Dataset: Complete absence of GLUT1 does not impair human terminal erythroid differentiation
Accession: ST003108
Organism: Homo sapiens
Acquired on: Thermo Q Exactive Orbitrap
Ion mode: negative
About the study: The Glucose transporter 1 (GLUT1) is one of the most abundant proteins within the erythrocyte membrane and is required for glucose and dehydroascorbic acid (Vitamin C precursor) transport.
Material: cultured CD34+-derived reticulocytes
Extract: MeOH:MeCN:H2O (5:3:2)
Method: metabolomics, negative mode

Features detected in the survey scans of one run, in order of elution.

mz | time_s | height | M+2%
254.997 | 105 | 3.6e3 | -
175.968 | 105 | 3.1e3 | -
137.034 | 105 | 2.8e3 | -
248.080 | 105 | 6.5e4 | -
327.181 | 105 | 4.8e4 | -
497.167 | 105 | 3.5e4 | -
261.153 | 105 | 1.0e4 | -
279.160 | 105 | 9.8e3 | -
223.134 | 105 | 7.0e3 | -
295.155 | 105 | 5.4e3 | -
161.063 | 105 | 4.3e3 | -
177.094 | 105 | 4.2e3 | -
161.934 | 105 | 3.8e3 | -
201.113 | 106 | 3.9e4 | -
84.989 | 106 | 3.0e4 | -
163.075 | 106 | 1.5e4 | -
175.079 | 106 | 1.4e4 | -
93.000 | 106 | 1.2e4 | -
267.122 | 106 | 9.4e3 | -
237.149 | 106 | 6.5e3 | -
253.106 | 106 | 5.3e3 | -
162.964 | 106 | 4.5e3 | -
194.924 | 106 | 4.5e3 | -
164.962 | 106 | 3.6e3 | -
201.149 | 106 | 2.6e4 | -
209.154 | 106 | 1.1e4 | -
206.897 | 106 | 7.9e3 | -
248.960 | 106 | 7.4e3 | -
156.920 | 106 | 6.2e3 | -
288.083 | 106 | 4.1e3 | -
226.987 | 106 | 3.8e3 | -
94.979 | 107 | 5.5e4 | -
199.133 | 107 | 5.5e4 | -
297.134 | 107 | 4.4e4 | -
367.032 | 107 | 4.3e4 | 8
300.044 | 107 | 4.1e4 | -
353.032 | 107 | 3.6e4 | 42
301.041 | 107 | 3.4e4 | -
321.081 | 107 | 3.4e4 | -
261.059 | 107 | 2.5e4 | -
